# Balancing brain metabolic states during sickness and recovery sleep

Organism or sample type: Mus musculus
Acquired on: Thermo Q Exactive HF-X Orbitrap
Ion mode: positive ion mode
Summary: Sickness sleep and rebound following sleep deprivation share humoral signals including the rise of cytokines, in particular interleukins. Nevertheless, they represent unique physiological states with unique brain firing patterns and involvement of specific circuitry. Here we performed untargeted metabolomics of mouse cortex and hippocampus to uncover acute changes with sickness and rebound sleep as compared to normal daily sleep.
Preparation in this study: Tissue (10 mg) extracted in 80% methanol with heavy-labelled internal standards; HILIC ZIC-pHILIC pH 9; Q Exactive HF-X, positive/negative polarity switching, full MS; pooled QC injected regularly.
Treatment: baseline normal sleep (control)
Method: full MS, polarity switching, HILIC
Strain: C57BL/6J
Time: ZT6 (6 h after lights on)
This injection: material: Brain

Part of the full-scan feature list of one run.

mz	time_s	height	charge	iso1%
140.0818	334	3.0e5	-	-
122.0712	334	2.8e5	-	-
97.0760	334	2.7e5	-	-
163.0978	334	1.4e5	-	-
85.0760	336	2.7e6	-	-
83.0603	336	1.2e6	-	-
103.0866	336	8.1e5	-	-
87.0553	336	2.6e5	-	-
128.1183	336	1.8e5	-	-
139.1190	337	1.5e6	-	-
212.1195	338	4.2e5	1	18
105.0696	338	1.3e5	-	-
280.1387	339	6.0e5	-	-
344.3518	339	1.2e5	-	-
381.0705	340	3.4e5	-	-
313.9827	340	2.4e5	-	-
122.0811	341	1.9e6	-	-
342.2018	341	2.6e5	-	-
391.9599	341	2.3e5	-	-
212.0760	342	1.5e5	-	-
204.0531	344	1.5e5	-	-
602.4619	345	1.7e5	-	-
86.0600	346	1.3e6	-	-
105.0697	346	1.4e5	-	-
150.1124	349	1.2e5	-	-
135.1015	351	3.0e6	-	-
147.0804	351	2.0e5	-	-
217.1069	353	2.9e6	-	-
122.0811	353	2.1e6	-	-
120.1019	353	1.6e5	-	-
169.0858	354	1.4e5	-	-
424.1861	354	1.4e5	-	-
85.0760	355	3.4e5	-	-
135.1015	356	2.9e6	-	-
139.1315	356	2.7e5	-	-
73.0760	356	1.6e5	-	-
212.0891	357	8.8e5	-	-
140.1250	357	2.0e5	-	-
146.9803	358	4.9e5	-	-
139.1064	358	4.3e5	-	-
